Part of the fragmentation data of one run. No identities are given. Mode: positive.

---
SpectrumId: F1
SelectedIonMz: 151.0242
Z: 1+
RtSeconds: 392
msms:
- [81.0701, 27.2]
- [95.0496, 27.3]
- [95.0859, 27.9]
- [105.0701, 26.5]
- [109.0650, 31.8]
- [109.1015, 30.9]
- [118.1217, 20.2]
- [123.0800, 28.9]
- [128.0194, 32.0]
- [151.0237, 100.0]

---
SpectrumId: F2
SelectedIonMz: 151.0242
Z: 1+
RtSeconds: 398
msms:
- [81.0704, 55.2]
- [93.0704, 36.3]
- [95.0495, 25.9]
- [95.0855, 30.7]
- [101.9411, 25.6]
- [109.0647, 30.9]
- [109.1020, 35.1]
- [123.0810, 26.9]
- [123.9760, 25.0]
- [128.0193, 44.7]
- [133.1012, 27.4]
- [146.0308, 31.0]
- [151.0244, 100.0]

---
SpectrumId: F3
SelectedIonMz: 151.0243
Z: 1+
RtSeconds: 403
msms:
- [81.0704, 39.7]
- [93.0705, 46.3]
- [95.0860, 40.8]
- [105.0705, 42.2]
- [109.0651, 40.2]
- [109.1020, 35.6]
- [123.0805, 34.3]
- [125.0841, 26.1]
- [133.1022, 23.8]
- [151.0244, 100.0]

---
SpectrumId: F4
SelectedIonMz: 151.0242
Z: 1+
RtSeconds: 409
msms:
- [81.0703, 71.0]
- [93.0699, 48.4]
- [95.0860, 44.5]
- [105.0701, 39.4]
- [109.0649, 70.5]
- [123.0804, 45.6]
- [128.0201, 27.9]
- [130.8853, 24.6]
- [133.1013, 30.4]
- [151.0237, 100.0]

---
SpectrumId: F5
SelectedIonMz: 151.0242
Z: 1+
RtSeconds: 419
msms:
- [67.0549, 47.1]
- [81.0705, 35.1]
- [93.0703, 44.5]
- [95.0495, 27.2]
- [95.0858, 47.0]
- [96.9324, 22.4]
- [100.0247, 24.0]
- [100.9104, 24.2]
- [105.0701, 43.9]
- [107.0856, 42.5]
- [109.0650, 62.2]
- [109.1012, 45.3]
- [123.0809, 27.2]
- [123.1171, 31.4]
- [133.1013, 42.2]
- [151.0244, 100.0]

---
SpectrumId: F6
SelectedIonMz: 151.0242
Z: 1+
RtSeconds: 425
msms:
- [93.0705, 44.6]
- [95.0860, 67.6]
- [105.0705, 58.4]
- [107.0859, 35.9]
- [109.0646, 55.9]
- [117.0789, 28.1]
- [123.0798, 33.4]
- [128.0197, 48.7]
- [151.0240, 100.0]

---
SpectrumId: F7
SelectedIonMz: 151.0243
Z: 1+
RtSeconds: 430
msms:
- [81.0702, 76.8]
- [81.9086, 40.5]
- [93.0704, 49.1]
- [95.0859, 60.2]
- [100.0247, 55.5]
- [108.1274, 43.2]
- [109.0645, 63.1]
- [109.1010, 44.7]
- [123.0805, 78.8]
- [151.0237, 100.0]

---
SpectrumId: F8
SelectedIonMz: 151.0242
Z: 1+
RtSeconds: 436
msms:
- [81.0704, 45.3]
- [95.0860, 46.1]
- [100.0244, 32.3]
- [105.0701, 28.2]
- [109.0653, 40.4]
- [109.1019, 28.2]
- [123.0808, 37.9]
- [128.0191, 32.5]
- [151.0239, 100.0]

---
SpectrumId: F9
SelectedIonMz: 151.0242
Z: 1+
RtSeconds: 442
msms:
- [81.0704, 29.8]
- [91.0550, 18.9]
- [95.0496, 30.4]
- [95.0860, 25.7]
- [109.0648, 19.3]
- [123.0808, 35.5]
- [128.0192, 27.0]
- [151.0239, 100.0]

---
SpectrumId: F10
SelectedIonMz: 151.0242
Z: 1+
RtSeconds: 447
msms:
- [93.0699, 35.0]
- [95.0858, 46.5]
- [105.0708, 35.1]
- [109.0650, 50.4]
- [109.1011, 24.4]
- [123.0806, 28.7]
- [128.0191, 49.6]
- [151.0238, 100.0]

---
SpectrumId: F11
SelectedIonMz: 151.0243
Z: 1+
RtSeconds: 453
msms:
- [81.0705, 34.2]
- [95.0258, 20.8]
- [95.0494, 23.8]
- [95.0854, 21.3]
- [109.0651, 38.3]
- [123.0803, 42.9]
- [151.0242, 100.0]

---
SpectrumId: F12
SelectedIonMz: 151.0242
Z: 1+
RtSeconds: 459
msms:
- [70.0695, 25.7]
- [75.0072, 24.4]
- [81.0702, 42.0]
- [95.0858, 27.1]
- [98.9236, 23.4]
- [105.0035, 28.0]
- [107.0864, 23.8]
- [109.0644, 37.7]
- [109.1009, 29.1]
- [128.0194, 29.3]
- [137.9403, 22.6]
- [146.0293, 25.7]
- [151.0239, 100.0]

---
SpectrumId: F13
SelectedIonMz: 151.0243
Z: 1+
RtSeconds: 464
msms:
- [93.0699, 24.9]
- [95.0861, 40.6]
- [109.0650, 44.4]
- [109.1017, 19.9]
- [123.0804, 27.9]
- [128.0190, 28.6]
- [151.0244, 100.0]

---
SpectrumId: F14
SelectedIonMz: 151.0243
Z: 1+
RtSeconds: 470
msms:
- [67.0548, 29.4]
- [81.0703, 33.0]
- [83.0813, 21.1]
- [95.0858, 37.0]
- [105.0701, 26.8]
- [109.0654, 29.4]
- [114.9618, 24.9]
- [123.1173, 34.2]
- [151.0244, 100.0]

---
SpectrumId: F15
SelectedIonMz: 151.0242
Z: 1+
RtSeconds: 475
msms:
- [52.0367, 21.1]
- [73.0473, 21.0]
- [81.0704, 39.4]
- [95.0859, 33.4]
- [105.0700, 29.1]
- [107.0859, 26.6]
- [109.0650, 49.6]
- [109.1015, 40.7]
- [123.0800, 20.8]
- [128.0196, 28.1]
- [133.0643, 20.8]
- [151.0245, 100.0]

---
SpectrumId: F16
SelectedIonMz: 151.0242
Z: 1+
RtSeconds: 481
msms:
- [67.0549, 41.4]
- [81.0703, 36.1]
- [93.0706, 40.5]
- [95.0495, 36.7]
- [95.0860, 73.1]
- [100.0248, 40.1]
- [105.0698, 60.1]
- [107.0857, 44.1]
- [109.0646, 58.7]
- [109.1012, 50.5]
- [123.0812, 62.7]
- [151.0244, 100.0]

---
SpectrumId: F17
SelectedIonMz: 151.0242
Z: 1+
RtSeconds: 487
msms:
- [81.0702, 67.2]
- [93.0550, 31.7]
- [95.0861, 43.6]
- [107.0856, 38.3]
- [109.0652, 49.6]
- [109.1020, 40.2]
- [123.0807, 41.0]
- [128.0190, 52.0]
- [133.1011, 34.9]
- [151.0247, 100.0]

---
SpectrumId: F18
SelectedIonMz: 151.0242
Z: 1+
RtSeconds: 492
msms:
- [67.0550, 31.3]
- [81.0706, 28.1]
- [95.0861, 27.3]
- [109.1012, 31.7]
- [151.0239, 100.0]

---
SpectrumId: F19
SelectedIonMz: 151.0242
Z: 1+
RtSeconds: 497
msms:
- [73.0475, 48.8]
- [91.0554, 38.8]
- [93.0704, 59.9]
- [95.0860, 62.1]
- [100.0249, 33.7]
- [107.0861, 36.2]
- [109.0653, 78.2]
- [109.1015, 39.5]
- [109.9571, 31.5]
- [117.9668, 49.4]
- [118.0348, 45.1]
- [123.0811, 37.5]
- [128.0194, 54.3]
- [133.1011, 41.6]
- [151.0244, 100.0]

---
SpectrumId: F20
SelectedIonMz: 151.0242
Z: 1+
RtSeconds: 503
msms:
- [81.0702, 50.6]
- [95.0860, 58.7]
- [98.9819, 25.0]
- [105.0705, 39.9]
- [107.0856, 44.5]
- [109.0651, 40.5]
- [123.1168, 27.2]
- [128.0195, 41.4]
- [133.1017, 36.4]
- [151.0239, 100.0]

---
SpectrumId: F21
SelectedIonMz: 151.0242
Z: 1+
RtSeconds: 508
msms:
- [51.9616, 22.3]
- [81.0706, 64.5]
- [95.0496, 24.0]
- [95.0860, 51.6]
- [107.0860, 44.0]
- [109.0647, 35.0]
- [128.0199, 42.0]
- [151.0244, 100.0]

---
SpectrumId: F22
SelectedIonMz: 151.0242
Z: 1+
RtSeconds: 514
msms:
- [81.0701, 51.4]
- [86.0550, 23.0]
- [93.0707, 29.5]
- [95.0856, 31.6]
- [98.9183, 24.6]
- [105.1068, 22.5]
- [109.0649, 32.0]
- [128.0191, 34.2]
- [151.0238, 100.0]

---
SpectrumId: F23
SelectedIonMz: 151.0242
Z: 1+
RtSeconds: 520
msms:
- [75.9059, 15.3]
- [81.0704, 41.8]
- [95.0498, 23.9]
- [95.0860, 29.0]
- [105.0701, 27.4]
- [107.0859, 29.5]
- [109.1015, 22.0]
- [123.0128, 19.6]
- [151.0243, 100.0]

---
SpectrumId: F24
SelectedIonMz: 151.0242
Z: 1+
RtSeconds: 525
msms:
- [81.0705, 86.1]
- [93.0704, 41.6]
- [95.0498, 53.8]
- [95.0858, 93.1]
- [105.0700, 48.8]
- [107.0861, 38.4]
- [109.0648, 57.7]
- [109.1013, 57.0]
- [123.0807, 45.6]
- [128.0193, 69.7]
- [133.8856, 30.2]
- [151.0241, 100.0]

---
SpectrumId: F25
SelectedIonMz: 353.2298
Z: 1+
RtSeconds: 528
msms:
- [113.1134, 5.5]
- [203.6225, 4.9]
- [218.6241, 10.9]
- [218.6490, 11.0]
- [221.9937, 5.5]
- [353.2297, 100.0]

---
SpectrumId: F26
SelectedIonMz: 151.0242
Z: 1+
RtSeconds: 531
msms:
- [67.0548, 36.4]
- [81.0704, 96.7]
- [81.8980, 26.9]
- [91.0543, 37.6]
- [95.0863, 84.7]
- [107.0857, 51.9]
- [109.0645, 31.9]
- [109.1014, 40.5]
- [123.0811, 34.6]
- [123.1175, 28.8]
- [128.0199, 64.3]
- [133.1014, 34.2]
- [151.0242, 100.0]

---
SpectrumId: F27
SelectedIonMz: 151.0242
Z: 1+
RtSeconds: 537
msms:
- [67.0548, 57.6]
- [81.0703, 69.4]
- [82.0207, 32.6]
- [95.0498, 53.3]
- [95.0859, 76.8]
- [105.0696, 47.7]
- [107.0855, 44.1]
- [109.0651, 73.2]
- [109.1015, 67.2]
- [128.0200, 86.0]
- [133.1012, 49.4]
- [151.0241, 100.0]

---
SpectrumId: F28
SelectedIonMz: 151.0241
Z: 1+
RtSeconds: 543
msms:
- [67.0550, 32.2]
- [68.8803, 27.9]
- [81.0703, 48.0]
- [95.0860, 49.3]
- [100.0251, 27.5]
- [107.0862, 29.3]
- [109.0649, 50.2]
- [118.0350, 25.3]
- [128.0191, 43.1]
- [137.0929, 30.0]
- [151.0244, 100.0]

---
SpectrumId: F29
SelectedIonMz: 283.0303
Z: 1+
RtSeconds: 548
msms:
- [69.8179, 3.4]
- [120.0515, 3.2]
- [220.6781, 7.7]
- [220.6997, 3.7]
- [266.9993, 15.7]
- [268.9778, 100.0]

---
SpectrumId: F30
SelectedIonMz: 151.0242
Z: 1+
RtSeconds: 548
msms:
- [65.9122, 22.0]
- [67.9444, 23.7]
- [73.9078, 28.1]
- [81.0700, 50.8]
- [95.0857, 66.1]
- [101.8895, 24.4]
- [105.0695, 34.8]
- [107.0857, 28.2]
- [109.0649, 25.0]
- [109.1006, 23.6]
- [128.0190, 30.3]
- [151.0241, 100.0]

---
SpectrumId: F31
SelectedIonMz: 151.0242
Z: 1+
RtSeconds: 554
msms:
- [52.0218, 22.4]
- [67.0549, 29.1]
- [81.0704, 41.8]
- [95.0856, 70.3]
- [105.0707, 33.4]
- [107.0859, 28.5]
- [109.0648, 32.1]
- [109.1009, 28.4]
- [123.0803, 37.5]
- [128.0196, 40.0]
- [151.0242, 100.0]

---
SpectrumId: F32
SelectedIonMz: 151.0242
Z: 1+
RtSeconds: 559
msms:
- [81.0703, 64.6]
- [95.0859, 60.0]
- [100.0243, 40.0]
- [107.0135, 35.4]
- [109.0648, 58.7]
- [109.1015, 92.8]
- [123.0805, 79.5]
- [128.0195, 96.4]
- [151.0249, 100.0]

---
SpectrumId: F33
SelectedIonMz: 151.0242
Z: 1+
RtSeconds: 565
msms:
- [67.0549, 43.5]
- [81.0704, 31.4]
- [95.0859, 100.0]
- [105.0701, 27.1]
- [107.0000, 27.5]
- [109.0653, 57.1]
- [109.1017, 39.7]
- [123.0807, 33.2]
- [128.0200, 26.2]
- [151.0247, 81.0]

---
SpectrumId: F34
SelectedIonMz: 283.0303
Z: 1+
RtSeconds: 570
msms:
- [83.0858, 4.7]
- [123.8488, 3.7]
- [266.9990, 15.1]
- [268.9776, 100.0]

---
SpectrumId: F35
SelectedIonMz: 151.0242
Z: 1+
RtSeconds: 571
msms:
- [57.0335, 36.4]
- [65.0632, 33.0]
- [67.0546, 41.5]
- [73.0475, 33.8]
- [81.0704, 47.6]
- [95.0491, 46.1]
- [95.0857, 59.5]
- [107.0862, 46.9]
- [109.0648, 67.8]
- [109.1014, 54.5]
- [123.0805, 49.5]
- [128.0197, 39.6]
- [133.1024, 32.3]
- [151.0245, 100.0]

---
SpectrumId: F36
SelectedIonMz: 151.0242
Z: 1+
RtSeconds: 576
msms:
- [62.0780, 35.9]
- [81.0704, 44.1]
- [95.0859, 63.1]
- [123.0806, 52.6]
- [128.0196, 46.3]
- [149.0268, 31.4]
- [151.0246, 100.0]

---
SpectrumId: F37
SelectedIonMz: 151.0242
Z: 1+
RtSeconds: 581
msms:
- [66.0601, 22.7]
- [81.0702, 53.5]
- [95.0859, 52.9]
- [100.0246, 33.2]
- [105.0037, 27.1]
- [105.0700, 39.9]
- [109.0653, 44.4]
- [109.1014, 37.1]
- [123.0810, 26.3]
- [128.0192, 33.4]
- [133.1008, 19.6]
- [151.0247, 100.0]

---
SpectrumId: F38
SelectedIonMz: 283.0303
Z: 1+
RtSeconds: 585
msms:
- [106.3311, 3.8]
- [218.5185, 19.4]
- [225.1010, 3.7]
- [266.9977, 18.1]
- [268.9780, 100.0]

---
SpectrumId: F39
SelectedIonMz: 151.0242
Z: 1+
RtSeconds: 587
msms:
- [81.0703, 31.7]
- [95.0857, 61.7]
- [106.0996, 26.4]
- [109.0654, 39.0]
- [109.1019, 35.2]
- [123.0808, 42.4]
- [151.0242, 100.0]

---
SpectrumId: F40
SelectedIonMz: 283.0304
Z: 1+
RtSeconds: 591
msms:
- [71.2508, 3.7]
- [116.6661, 3.0]
- [190.7468, 3.3]
- [219.9263, 10.3]
- [267.0001, 13.0]
- [268.9778, 100.0]

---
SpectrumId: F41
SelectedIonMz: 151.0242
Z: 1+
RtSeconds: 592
msms:
- [81.0705, 58.2]
- [95.0860, 80.2]
- [105.0702, 53.5]
- [109.0649, 96.6]
- [109.1014, 88.4]
- [123.0809, 78.5]
- [128.0194, 65.6]
- [134.1074, 47.3]
- [151.0242, 100.0]

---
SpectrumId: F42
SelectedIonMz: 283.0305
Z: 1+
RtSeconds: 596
msms:
- [89.0603, 4.2]
- [97.0648, 3.9]
- [219.9427, 7.8]
- [241.0827, 4.5]
- [267.0000, 12.8]
- [268.9774, 100.0]

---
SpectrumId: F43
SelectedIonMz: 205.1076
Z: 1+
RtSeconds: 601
msms:
- [137.0081, 6.0]
- [153.0034, 18.2]
- [155.0190, 26.1]
- [171.0140, 100.0]
- [179.0545, 2.6]
- [197.0662, 22.4]

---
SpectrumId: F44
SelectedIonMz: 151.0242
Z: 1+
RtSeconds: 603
msms:
- [67.0547, 45.7]
- [81.0705, 63.1]
- [95.0859, 78.4]
- [109.0649, 63.0]
- [123.0807, 37.3]
- [128.0194, 69.0]
- [151.0242, 100.0]

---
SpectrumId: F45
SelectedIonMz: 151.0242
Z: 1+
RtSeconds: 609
msms:
- [67.0551, 49.5]
- [69.9704, 31.0]
- [78.9140, 33.9]
- [81.0704, 57.9]
- [93.0706, 46.3]
- [95.0862, 43.4]
- [100.0243, 44.9]
- [109.0654, 54.9]
- [109.1016, 73.8]
- [114.0567, 30.4]
- [128.0197, 80.4]
- [151.0243, 100.0]

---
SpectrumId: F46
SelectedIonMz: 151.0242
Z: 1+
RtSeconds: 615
msms:
- [53.0428, 27.4]
- [55.0607, 29.2]
- [67.0547, 56.6]
- [73.0480, 33.3]
- [81.0707, 43.3]
- [86.9929, 34.7]
- [95.0496, 38.7]
- [95.0860, 58.1]
- [100.0249, 37.8]
- [105.0704, 61.9]
- [107.0863, 40.2]
- [109.0651, 68.6]
- [123.0804, 51.9]
- [128.0194, 65.1]
- [133.1022, 39.6]
- [151.0245, 100.0]

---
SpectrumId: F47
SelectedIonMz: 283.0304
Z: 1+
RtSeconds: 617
msms:
- [69.0708, 3.9]
- [93.0707, 3.0]
- [266.9995, 14.4]
- [268.9776, 100.0]

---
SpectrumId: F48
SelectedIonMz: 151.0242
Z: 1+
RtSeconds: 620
msms:
- [67.0551, 31.6]
- [81.0702, 54.3]
- [95.0858, 45.1]
- [109.0648, 61.5]
- [123.0804, 39.6]
- [128.0192, 51.6]
- [151.0240, 100.0]

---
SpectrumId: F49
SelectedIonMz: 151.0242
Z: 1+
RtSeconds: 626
msms:
- [67.0551, 38.5]
- [79.0546, 27.8]
- [81.0703, 77.1]
- [95.0858, 84.5]
- [100.0243, 35.5]
- [105.0700, 42.4]
- [107.0856, 30.2]
- [109.0649, 32.0]
- [109.1014, 46.9]
- [123.0797, 43.7]
- [127.0276, 22.0]
- [128.0194, 34.7]
- [151.0239, 100.0]

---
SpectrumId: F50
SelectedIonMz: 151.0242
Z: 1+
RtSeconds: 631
msms:
- [67.0549, 43.5]
- [81.0700, 42.6]
- [93.0703, 33.2]
- [95.0856, 59.2]
- [105.0703, 34.7]
- [109.0650, 66.6]
- [128.0196, 62.7]
- [151.0242, 100.0]

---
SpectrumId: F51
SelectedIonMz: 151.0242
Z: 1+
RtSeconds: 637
msms:
- [74.9872, 28.2]
- [81.0704, 43.8]
- [95.0859, 59.3]
- [100.0249, 35.4]
- [109.0650, 55.5]
- [109.1016, 47.9]
- [128.0200, 46.1]
- [151.0239, 100.0]

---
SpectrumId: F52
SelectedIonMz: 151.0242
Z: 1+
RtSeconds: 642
msms:
- [57.0542, 34.1]
- [81.0706, 55.2]
- [88.9016, 32.3]
- [95.0859, 59.5]
- [105.0706, 59.6]
- [109.0653, 40.0]
- [109.1018, 56.9]
- [118.0351, 37.2]
- [123.0450, 52.1]
- [123.0806, 59.4]
- [123.1176, 39.4]
- [128.0196, 77.5]
- [133.1020, 33.3]
- [151.0244, 100.0]

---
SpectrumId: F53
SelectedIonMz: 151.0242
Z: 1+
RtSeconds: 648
msms:
- [81.0702, 91.3]
- [95.0857, 100.0]
- [100.0247, 43.0]
- [109.0649, 58.0]
- [109.1013, 30.3]
- [118.0353, 25.7]
- [123.0807, 54.0]
- [128.0190, 57.6]
- [133.1015, 28.6]
- [146.0295, 26.1]
- [151.0242, 81.7]

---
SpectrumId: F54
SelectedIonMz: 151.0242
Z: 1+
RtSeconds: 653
msms:
- [81.0701, 39.3]
- [95.0860, 59.9]
- [100.0253, 38.6]
- [105.0703, 46.7]
- [107.0857, 54.2]
- [109.0646, 61.3]
- [109.1009, 62.0]
- [123.0805, 47.7]
- [128.0191, 85.7]
- [151.0243, 100.0]

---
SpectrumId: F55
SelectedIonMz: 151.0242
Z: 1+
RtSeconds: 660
msms:
- [70.0427, 26.6]
- [81.0704, 65.2]
- [95.0858, 67.3]
- [99.8558, 30.5]
- [100.0246, 37.5]
- [105.0701, 28.1]
- [109.0654, 48.9]
- [109.1021, 36.1]
- [123.0809, 33.1]
- [128.0198, 63.1]
- [137.1245, 23.3]
- [151.0242, 100.0]

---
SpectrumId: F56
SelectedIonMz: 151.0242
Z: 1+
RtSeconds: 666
msms:
- [81.0702, 50.2]
- [95.0857, 65.0]
- [105.0697, 40.0]
- [109.0653, 48.0]
- [109.1010, 43.3]
- [123.0795, 49.2]
- [128.0193, 65.1]
- [151.0238, 100.0]

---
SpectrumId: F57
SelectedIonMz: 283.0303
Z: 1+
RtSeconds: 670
msms:
- [57.0704, 5.2]
- [90.0105, 4.8]
- [121.9600, 5.3]
- [135.1152, 6.2]
- [221.9775, 8.6]
- [223.9245, 5.2]
- [267.0005, 11.7]
- [268.9777, 100.0]

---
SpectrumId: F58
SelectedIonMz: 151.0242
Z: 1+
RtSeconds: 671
msms:
- [67.0548, 49.7]
- [81.0703, 35.5]
- [95.0861, 55.1]
- [100.0249, 34.3]
- [107.0860, 41.3]
- [123.1174, 38.9]
- [128.0193, 62.2]
- [139.8535, 29.9]
- [151.0243, 100.0]

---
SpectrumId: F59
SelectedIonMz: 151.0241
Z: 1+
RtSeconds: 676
msms:
- [81.0704, 55.9]
- [95.0859, 82.2]
- [100.0245, 46.9]
- [105.0702, 42.7]
- [109.1013, 77.1]
- [123.0798, 47.2]
- [128.0193, 48.8]
- [133.1011, 39.4]
- [134.9733, 33.8]
- [146.0305, 44.1]
- [151.0242, 100.0]

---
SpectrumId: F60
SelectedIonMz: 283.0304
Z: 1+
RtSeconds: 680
msms:
- [81.0702, 6.5]
- [116.9683, 5.9]
- [220.2472, 18.6]
- [266.9979, 13.1]
- [268.9773, 100.0]

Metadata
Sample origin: Trichormus variabilis ATCC 29413
Mass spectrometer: Q Exactive HF
Preparation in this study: Shaking flask cultures centrifuged; supernatant extracted by SPE, cell pellet extracted with 80% methanol; Q Exactive HF non-targeted LC-MS/MS.
This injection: setting: shaking flask culture; material: culture supernatant; extract: solid phase extraction
Title: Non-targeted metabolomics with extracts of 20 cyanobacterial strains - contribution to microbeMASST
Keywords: Cyanobacteria, Non-targeted metabolomics
MassIVE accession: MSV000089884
